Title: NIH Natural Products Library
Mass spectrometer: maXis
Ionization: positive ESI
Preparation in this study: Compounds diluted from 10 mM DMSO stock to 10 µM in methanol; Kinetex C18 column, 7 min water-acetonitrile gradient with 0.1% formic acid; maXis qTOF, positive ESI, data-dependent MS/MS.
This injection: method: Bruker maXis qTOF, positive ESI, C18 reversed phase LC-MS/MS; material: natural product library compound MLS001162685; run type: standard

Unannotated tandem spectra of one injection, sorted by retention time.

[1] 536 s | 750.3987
#Peak m/z	RA (%)
709.3788	100
711.3829	78
710.3856	77
693.3486	35
387.2118	21
694.3502	19
226.9494	19
695.3316	17
712.3854	16
653.3216	15
362.9313	15
696.3382	14
331.1456	13
574.2526	12
463.2262	11
654.2993	11
411.2646	9
208.8888	9
307.9669	9
631.4523	8
335.0510	8
388.8309	8
413.2366	8
631.4030	8
328.9766	8
425.3279	8
387.2705	8
490.1873	8
655.3093	8
161.1039	8
161.1342	8
138.9682	8
228.9646	8
379.1356	8
408.1866	8
713.3773	8

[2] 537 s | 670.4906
#Peak m/z	RA (%)
670.4999	100
283.2639	98
311.2899	82
158.9620	68
265.9619	47
226.9523	45
284.2564	39
446.2529	37
312.3027	36
315.9359	26
175.9526	25
667.6748	25
173.9064	24
349.2833	24
311.3264	22
550.3496	22
239.0539	21
265.9863	21
561.9191	21
667.4948	21
434.9124	20
141.0500	20
556.0841	20
615.3798	20
666.9139	20
668.6254	20
284.9159	19
129.9843	19
243.9438	19
314.3106	19
372.1690	19
560.3915	19
561.3484	19
571.1567	19
586.4405	19
603.5483	19

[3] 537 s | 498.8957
#Peak m/z	RA (%)
158.9656	100
252.8837	56
197.9888	40
272.1680	34
482.2702	34
226.9523	31
497.3696	31
108.0843	29
175.0289	29
184.8948	28
430.3215	28
497.3048	28
353.2560	26
331.1932	26
440.2957	25
496.8416	25
402.2651	24
497.2498	22
441.3069	21
445.7584	21
168.1001	20
187.0976	20
301.2109	20
455.3311	20
496.4069	19
206.9316	19
496.4867	19
254.2085	15
459.4259	15
298.1754	14
214.1279	13
203.1611	12

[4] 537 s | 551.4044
#Peak m/z	RA (%)
551.3978	100
298.3480	67
297.2654	43
129.9865	38
483.2716	38
330.1871	37
226.9513	36
481.2630	35
266.9691	35
299.3382	34
509.6913	34
548.6141	34
549.3481	34
158.9662	33
290.8899	32
314.1907	32
326.3754	31
433.8919	31
537.3676	30
548.4947	30
534.8515	29
200.8613	28
262.7582	28
313.1794	28
535.5375	28
481.3965	27
513.3104	27
215.0930	26
148.9243	25
212.9267	25
222.1852	25
297.9487	25
485.3609	25
335.1093	24
369.2069	24
475.3153	24

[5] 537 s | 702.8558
#Peak m/z	RA (%)
226.9512	100
158.9658	42
122.0954	34
699.4720	34
227.9527	30
618.8209	25
497.4007	25
163.1134	24
343.0364	24
367.1561	22
217.0942	22
245.1110	22
532.2632	22
343.2133	21
672.9462	21
190.1262	21
294.9604	21
377.1849	21
140.8681	20
523.0237	20
566.9028	20
699.5499	20
700.5024	20
264.1570	19
271.1118	19
263.1261	19
333.2356	19
357.1383	19
417.9798	19
429.2982	19
571.4992	19
578.9075	19
336.2252	18
276.1588	18
280.1421	18
322.1714	18

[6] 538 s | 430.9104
#Peak m/z	RA (%)
311.2924	100
429.3266	94
312.2967	93
158.9653	50
207.1237	44
324.1718	41
341.1667	41
429.2409	41
158.9698	40
428.3054	39
311.3716	38
226.9553	35
229.0764	35
429.1708	35
311.1960	34
310.2768	32
344.0143	32
360.1994	32
349.1982	30
185.8884	28
428.1860	26
302.2519	20

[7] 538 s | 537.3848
#Peak m/z	RA (%)
129.9879	100
340.2483	69
363.2769	56
370.2077	56
491.2593	54
177.9880	53
347.2705	53
246.1437	51
130.9904	50
371.1603	50
497.2238	50
535.4599	50
169.0460	49
226.9530	49
535.3879	49
262.9554	47
399.1739	47
534.4058	46
377.1738	44
387.2044	44
423.2499	43
188.0738	42
467.3611	42
534.3137	42
317.1367	39
318.7798	37
441.1946	37
158.9639	36
256.9355	36
369.2081	35
535.4160	33
274.1255	29

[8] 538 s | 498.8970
#Peak m/z	RA (%)
158.9646	100
276.1129	35
172.1134	32
184.8825	29
496.2789	29
226.9545	28
367.1985	27
390.4028	27
497.3899	24
237.1287	18
496.3942	17
429.2946	14
496.5184	14
130.8527	6

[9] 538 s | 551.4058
#Peak m/z	RA (%)
551.4030	100
299.3483	72
129.9926	57
298.3563	52
197.9751	45
184.1287	43
135.0049	41
271.1481	37
201.1578	36
413.2735	35
508.2955	35
158.9637	34
107.9645	34
369.1844	32
403.4081	32
465.5643	32
262.8586	31
311.1679	31
482.2664	30
506.9323	29
151.0328	28
159.0543	28
548.3724	28
230.9297	28
421.7608	27
211.0058	26
312.3135	26
121.1057	25
226.2146	25
270.2771	25
260.1357	24
357.1650	24
549.4854	24

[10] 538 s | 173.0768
#Peak m/z	RA (%)
159.0926	100
156.0819	65
160.0990	55
115.0536	37
153.0575	36
131.0622	34
129.0851	33
137.0231	32
135.0546	29
154.0712	29
170.0983	28
157.1024	27
126.9750	26
128.0651	26
171.0913	26
144.0705	25
145.0774	24
163.0678	20
155.1031	18
157.0850	18

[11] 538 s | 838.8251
#Peak m/z	RA (%)
226.9515	100
362.9328	50
158.9632	31
244.9492	18
200.8305	16
837.1859	16
430.9155	16
446.8858	16
835.5443	16
601.3702	15
836.5032	15
320.8478	14
329.2442	14
227.9511	14
782.5329	14
228.9559	13
311.2943	13
479.2422	13
680.4854	13
135.0060	13
273.1576	13
361.0271	13
110.0257	13
234.8966	13
407.2347	12
497.4013	12
497.8764	12
647.3694	12
204.9554	12
280.9358	12
198.9536	12
229.0402	12
432.9229	12
348.0944	11
774.6028	11
359.8784	11

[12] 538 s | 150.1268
#Peak m/z	RA (%)
135.0985	100
150.1302	83
134.0952	81
120.0822	58
146.1011	49
121.0904	48
148.1095	46
108.0782	41
132.0896	39
136.0995	37
106.0667	35
107.0750	34

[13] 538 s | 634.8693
#Peak m/z	RA (%)
158.9648	100
226.9523	81
240.9598	33
129.9882	32
311.2969	28
569.2991	25
598.3967	25
343.1253	23
323.3482	22
519.4017	22
227.9587	21
129.1417	20
569.3798	20
598.0316	20
242.9659	20
283.2642	20
249.1631	19
310.3063	19
626.4249	19
106.9926	19
327.2393	19
633.2585	19
561.3821	18
633.3231	18
185.8829	18
215.0903	18
430.9143	17
406.3075	17
413.1400	17
593.3246	16
253.0170	16
357.3418	16
298.9186	15
222.9426	15
288.1640	15
365.1609	15

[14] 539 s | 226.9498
#Peak m/z	RA (%)
197.1021	100
199.1312	98
195.1008	75
223.1395	65
167.0753	61
212.1297	58
185.1162	55
196.1087	54
198.1295	50
211.1222	48
169.0725	47
154.0594	42
210.1121	41
128.0587	40
144.0949	40
225.1355	38
183.0937	36
210.1343	36
141.0577	34
170.0833	34
179.0656	34
160.0856	30
159.1050	28
182.0852	28

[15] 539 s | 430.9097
#Peak m/z	RA (%)
311.2994	100
158.9686	45
309.2782	45
429.3246	42
312.3124	40
259.1712	30
158.9368	29
428.3645	23
310.2778	23
362.2281	21
245.1712	21
377.1441	19
427.3517	19
283.0825	18
226.9463	16
179.9616	14
340.3669	12
340.1540	9
368.3333	9
172.1452	8
312.1246	8
233.2257	8

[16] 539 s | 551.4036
#Peak m/z	RA (%)
551.4011	100
298.3387	41
481.2700	37
218.9230	36
296.3346	31
482.2330	30
141.1476	29
398.8889	29
357.2903	27
369.2037	26
174.9323	24
381.3106	23
548.8387	23
200.1041	22
415.2882	21
482.2724	21
291.6860	21
308.8176	21
509.4061	21
219.1793	20
325.2345	20
437.2001	19
278.2743	19
313.1839	19
371.1461	19
383.1978	19
383.3225	19
549.3423	19
477.3982	18
485.2578	18
280.1600	17
328.1339	17
507.3508	17
511.4070	17

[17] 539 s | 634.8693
#Peak m/z	RA (%)
226.9541	100
158.9656	39
283.2584	30
231.0545	25
252.8785	21
107.9731	21
494.6635	21
366.1592	20
590.3730	20
254.8701	19
354.3494	19
409.1541	19
551.8004	19
206.8925	18
240.9573	18
632.5890	18
129.9871	17
294.9344	17
362.9300	17
224.9419	17
375.1985	16
505.0983	16
499.3490	15
215.0618	15
326.0426	15
353.9050	15
413.1535	15
631.4370	15
227.9669	15
317.9605	15
632.4038	14
370.3797	14
452.9241	14
593.2684	14
633.0747	14
160.9707	13

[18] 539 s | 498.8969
#Peak m/z	RA (%)
158.9661	100
226.9550	67
496.8438	42
253.1223	39
385.4765	39
497.2520	32
198.9655	31
204.0794	31
235.1323	31
287.1927	29
179.1083	27
441.2127	27
116.1572	25
321.9906	25
206.9010	25
473.3452	24
345.2089	23
371.1308	23
295.1122	20
332.1879	19
453.2206	18
151.8342	17
420.2349	12
210.1112	10
494.0971	10

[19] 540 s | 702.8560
#Peak m/z	RA (%)
158.9639	100
226.9525	94
478.2639	57
129.9917	56
434.2932	51
222.9760	30
198.0933	26
216.9280	25
203.0684	24
292.1383	24
306.2104	24
332.1589	24
377.3954	24
494.3493	24
322.1585	24
486.9253	24
159.9748	23
590.4165	23
633.4703	23
639.7776	23
243.1281	22
228.9446	22
295.9196	22
277.1684	21
350.1707	21
362.9252	21
302.1664	20
548.4021	20
349.7909	20
132.9905	19
145.1001	19
359.8815	19
473.0941	19
224.9299	18
307.1968	18
383.1901	18

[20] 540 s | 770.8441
#Peak m/z	RA (%)
226.9528	100
158.9622	35
362.9225	21
186.1088	14
592.4203	14
273.1124	14
214.9888	14
129.9894	13
176.9704	13
227.9473	13
155.0664	13
201.1557	12
126.0687	12
320.8705	12
463.2539	12
357.2076	11
434.1924	11
690.8638	11
232.8854	11
268.2042	11
477.3156	11
701.4346	11
736.4234	11
767.5007	11
301.1916	10
567.4694	10
707.4513	10
753.4147	10
108.0848	10
520.8617	10
192.9560	10
244.9251	10
262.9465	10
707.3984	10
197.9729	10
431.1288	10

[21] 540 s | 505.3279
#Peak m/z	RA (%)
371.1699	100
281.8415	62
235.1842	61
243.9574	59
134.8955	58
122.0981	57
485.9552	57
503.3152	54
331.2164	53
184.8823	52
495.7929	51
185.8971	49
463.2497	49
465.2008	49
419.2215	47
460.3669	44
463.1897	44
489.2470	44
489.3878	43
468.4216	42
503.3643	42
503.4000	42
458.2683	40
107.9421	39
142.9361	39
236.0610	39
282.1657	39
502.3868	39
374.7669	38
374.9210	35
158.9619	34
436.2227	34
503.2839	32
353.2388	30
502.3065	28
503.1723	20

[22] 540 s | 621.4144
#Peak m/z	RA (%)
621.4163	100
335.0665	61
333.0715	37
340.3632	36
226.9444	28
315.0611	26
318.0573	24
523.2216	24
521.2249	24
619.4236	23
334.0775	21
617.7448	19
158.8164	17
271.0780	17
409.1638	17
522.2290	16
192.1523	16
228.0991	16
470.3275	15
216.9134	14
253.0621	14
317.0561	14
405.1902	13
579.3569	13
214.0182	13
281.9985	13
307.1480	13
312.2969	13
411.1391	13
240.9575	13
283.0691	13
316.0614	13
346.3134	13
213.0061	12
299.0166	12
310.0289	12

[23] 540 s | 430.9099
#Peak m/z	RA (%)
158.9623	100
311.2978	80
226.9502	44
429.3229	43
241.0963	29
392.2390	29
429.2338	29
271.2177	28
312.3052	28
189.0253	26
295.0949	25
109.0989	25
159.9747	25
429.1925	25
99.0471	24
110.1262	24
225.1089	24
369.3536	22
302.1316	22
342.1609	18
429.1637	18
313.2929	18
309.2687	11
160.1056	9

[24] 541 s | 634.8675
#Peak m/z	RA (%)
226.9526	100
158.9657	61
633.3370	30
227.9848	23
261.0971	23
521.3116	23
618.0412	23
212.9159	22
409.1890	20
523.3444	20
339.1450	19
553.3252	19
610.9859	18
132.9858	18
537.3973	18
357.1433	18
469.2703	18
591.5192	17
611.0597	17
372.9118	17
565.1151	16
598.4177	16
631.3777	16
104.0854	16
189.0800	16
577.2539	16
230.9363	15
337.9219	15
226.9911	15
378.1688	15
411.1571	15
431.9265	15
154.0592	14
255.2322	14
284.2656	14
310.3021	14

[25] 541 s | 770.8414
#Peak m/z	RA (%)
226.9522	100
158.9647	71
362.9272	45
319.9259	19
507.1397	19
430.9096	18
265.9644	18
228.9625	17
465.4452	16
315.9193	16
227.9517	15
497.4114	15
679.9368	15
216.9254	14
281.9482	14
315.2334	14
519.3589	14
767.5140	14
259.9117	13
478.7469	13
523.2943	13
470.3660	13
531.2922	13
185.8101	13
304.9716	13
401.8875	13
508.4000	13
427.0059	12
527.3542	12
160.0830	12
703.4905	12
728.4646	12
178.9963	12
439.8798	11
444.8486	11
498.9085	11

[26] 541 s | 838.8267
#Peak m/z	RA (%)
226.9510	100
158.9656	30
430.9136	27
294.9462	26
362.9267	23
227.9619	19
837.1877	19
381.3064	18
292.9653	13
427.8329	13
142.9693	12
346.1670	12
343.2294	11
109.0553	11
415.1541	11
587.8557	11
352.9057	11
463.3650	11
519.3453	11
228.9595	10
361.8567	10
591.9355	10
728.5209	10
837.0918	10
200.8056	10
835.5237	10
139.8335	10
301.0635	10
565.9244	10
783.5906	10
397.2407	9
660.8140	9
784.5293	9
129.9870	9
666.3973	9
804.7828	9

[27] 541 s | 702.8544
#Peak m/z	RA (%)
226.9538	100
589.4058	36
158.9644	35
361.3382	24
431.9596	22
351.1879	21
225.8830	20
589.3560	20
294.9445	19
445.3021	19
537.4849	19
420.8876	19
700.6544	18
700.9439	18
294.9684	18
584.5019	18
163.0962	17
376.1743	17
635.4401	17
335.2345	16
348.1807	16
309.1392	16
594.4028	16
272.1034	15
519.3679	15
522.3022	15
595.4077	15
488.3201	15
317.1162	15
322.1583	15
562.3837	15
215.0967	14
305.1663	14
490.3390	14
240.9573	14
407.9148	14

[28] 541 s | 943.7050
#Peak m/z	RA (%)
226.9553	100
719.4683	60
401.9368	53
832.6234	52
284.8531	47
719.5040	47
469.9345	43
831.5921	42
158.9619	40
336.0439	39
591.3401	39
449.2039	38
589.3284	38
180.2310	37
191.9287	37
129.9870	35
244.9249	35
227.9622	34
437.1915	34
561.3269	34
711.4319	34
151.0699	33
197.0357	33
242.0677	33
299.0398	33
538.3851	33
650.7683	33
939.8827	33
414.2705	33
861.5159	32
941.7018	32
221.9814	31
486.3366	31
415.1500	30
595.0630	30
624.8533	30

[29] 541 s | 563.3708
#Peak m/z	RA (%)
158.9663	100
281.2959	87
561.3912	86
226.9526	80
561.3447	40
402.1788	37
369.2159	32
525.3314	32
560.3135	32
142.9384	31
295.0539	30
216.9311	29
560.6010	29
252.8847	28
506.0870	28
560.4832	28
158.8615	28
276.1962	28
282.2843	28
389.0012	28
184.8943	26
242.0894	26
283.2765	26
501.4145	25
561.2939	24
226.8172	23
358.2538	23
362.0876	23
515.3977	23
161.0994	23
224.9686	23
274.8220	23
505.3351	23
560.5256	23
144.9322	21
382.1775	21

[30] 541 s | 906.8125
#Peak m/z	RA (%)
226.9539	100
846.5390	22
158.9663	22
430.9144	22
362.9265	21
903.5873	20
537.3956	14
362.9640	14
903.7668	13
363.0085	12
904.6216	12
431.9223	12
515.0724	12
902.6602	12
187.2236	12
349.1351	12
263.1303	11
846.5911	11
150.0491	11
282.0418	11
299.0811	11
386.2621	11
905.0956	11
167.0546	11
388.0243	11
283.2674	11
437.1832	11
742.4357	11
321.2123	10
185.1193	10
227.1291	10
548.8352	10
892.6186	10
538.3745	10
227.9457	10
612.8568	10

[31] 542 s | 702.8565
#Peak m/z	RA (%)
226.9523	100
158.9639	43
227.1043	20
362.9264	20
376.1762	12
622.0941	11
208.2138	11
337.0949	10
375.2072	10
266.0663	10
149.0946	9
283.2726	9
498.9164	9
363.9185	9
302.2106	9
113.9963	9
460.3121	9
650.1072	9
228.9590	8
340.3587	8
655.5790	8
631.8968	8
148.1217	8
216.1396	8
422.8818	8
431.2563	8
623.4102	8
376.2056	8
463.3042	8
589.3757	8
105.9617	8
248.9465	8
327.9096	8
459.3153	8
252.1062	7
301.1010	7

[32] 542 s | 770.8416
#Peak m/z	RA (%)
226.9534	100
158.9664	57
108.0835	34
430.9124	32
362.9242	30
294.9417	25
388.8434	22
429.3097	22
97.9605	21
224.9413	20
236.1552	20
221.9750	20
371.7436	20
114.0898	19
579.3396	19
357.1465	18
515.8893	18
159.9694	18
450.2879	18
727.4885	17
704.5409	17
355.8988	16
363.8919	16
702.4557	16
292.9205	15
102.0083	15
369.1387	15
539.4052	15
383.3683	14
592.3801	14
703.3950	14
713.4653	14
227.9556	14
329.0314	14
474.9735	14
249.9210	14

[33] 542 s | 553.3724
#Peak m/z	RA (%)
551.6357	100
550.6246	99
213.0085	46
551.3951	46
298.3532	46
312.1730	44
201.0874	38
207.1006	38
226.9595	37
369.2037	37
311.2912	36
551.4484	35
299.3504	33
551.2989	32
404.3923	31
165.1485	30
191.0663	30
244.2211	30
270.2825	30
398.0854	29
445.8432	28
100.0816	27
107.9666	27
147.0047	26
299.0186	26
533.4403	26
129.9868	25
271.2794	25
348.4066	25
313.1814	23
265.9559	22
314.1948	22
298.3169	20

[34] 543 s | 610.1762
#Peak m/z	RA (%)
356.0665	100
400.9857	96
266.9965	85
239.0986	73
355.0707	73
282.0569	65
281.0529	63
282.2740	62
283.2642	58
299.0632	56
607.4233	47
608.3949	47
205.0524	44
300.0728	44
527.3212	44
322.1684	43
357.1088	43
437.3239	43
122.8952	42
540.4411	42
195.8944	40
326.2538	40
158.9606	39
207.8607	39
265.9721	39
207.0335	38
222.0848	38
283.0434	38
326.9840	38
527.8698	38
149.0421	38
171.9464	38
255.2220	38
401.9957	38
540.2838	38
148.0612	37

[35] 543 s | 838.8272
#Peak m/z	RA (%)
226.9511	100
430.9113	32
362.9268	24
158.9648	23
498.9128	18
357.0788	17
294.9416	14
109.1050	14
147.0795	13
226.9128	11
618.4211	10
836.5305	10
227.9524	10
222.0848	10
242.9334	10
282.1649	10
547.2267	10
414.4115	9
497.2862	9
500.8833	9
175.9494	9
265.9656	9
837.1913	9
124.1029	9
196.1034	9
557.9077	9
218.9224	8
512.1757	8
430.9542	8
633.1081	8
431.1112	8
437.8484	8
441.2785	8
567.6292	8
675.3711	8
119.9586	8

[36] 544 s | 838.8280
#Peak m/z	RA (%)
226.9523	100
158.9640	38
294.9464	29
430.9161	21
362.9286	19
228.9595	16
227.9564	15
331.0678	14
783.5821	12
202.1108	12
498.9264	12
362.9821	12
363.9359	11
243.9386	11
454.4712	11
837.1842	11
502.3911	11
160.0049	11
835.4828	11
227.8226	10
215.0354	10
252.8816	10
271.2243	10
406.9588	10
323.1594	10
329.2379	10
566.9051	10
836.5739	10
153.0998	10
200.9580	10
565.1199	10
609.7863	10
319.1682	9
707.6469	9
292.9245	9
442.2122	9

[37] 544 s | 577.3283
#Peak m/z	RA (%)
240.9615	100
242.9591	70
409.1498	45
226.9552	34
241.9610	27
575.3572	25
188.9542	25
411.1548	23
168.9387	19
130.9897	18
169.9456	17
575.4147	17
371.1677	17
574.3910	17
574.8942	17
271.1620	16
158.9656	16
282.2819	16
574.3312	16
184.9052	16
170.9389	15
265.9597	15
200.9580	15
222.9507	15
150.9316	14
186.9433	14
243.9697	14
223.9429	14
415.2312	14
455.3245	14
225.0045	13
564.5003	13
240.8801	13
325.7693	13
509.1858	13
201.0540	12

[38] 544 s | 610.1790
#Peak m/z	RA (%)
285.0122	100
221.0829	93
283.2611	71
356.0771	55
538.4222	55
207.0327	51
355.0694	45
267.0005	43
419.0054	43
286.0102	42
539.3822	39
147.0685	38
200.9593	37
255.2357	37
311.2952	37
132.9905	36
200.1660	35
359.0605	35
345.9709	34
222.0917	34
184.8862	33
356.1286	33
185.8862	32
239.0982	32
241.0978	32
341.2669	32
401.9989	32
200.8678	31
208.9242	30
358.0806	29
167.0558	28
198.9738	28
134.9995	28
257.2426	28
373.2310	28
400.9909	28

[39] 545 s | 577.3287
#Peak m/z	RA (%)
240.9603	100
242.9578	35
411.1371	32
409.1543	31
168.9379	25
222.9504	22
99.0570	20
533.9377	17
158.1472	16
575.3850	15
196.9546	14
325.1838	14
206.9753	14
226.9550	14
496.6924	14
577.3359	13
153.9061	13
188.9370	13
243.9820	13
339.1192	13
277.2125	13
434.3619	13
178.9296	12
391.1787	12
392.9758	12
226.1193	12
501.0088	12
169.9429	12
223.9517	12
263.0366	12
198.9456	11
407.2155	11
410.1562	11
243.9615	11
446.2306	11
224.9478	11

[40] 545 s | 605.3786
#Peak m/z	RA (%)
537.3947	100
538.3993	42
539.4022	19
226.9539	18
129.9886	9
602.5776	8
242.1633	7
370.3601	7
282.2723	7
375.1865	7
273.1713	7
603.4574	7
265.9630	7
314.8376	6
602.5093	6
129.0718	6
253.7684	6
536.3825	6
249.0191	6
374.1887	6
535.5945	6
603.5381	6
369.4185	6
570.3503	6
128.0068	6
352.8981	6
439.1744	6
520.4614	6
266.9797	5
331.2378	5
541.3862	5
554.8898	5
358.9773	5
542.6558	5
579.7285	5
274.9307	5
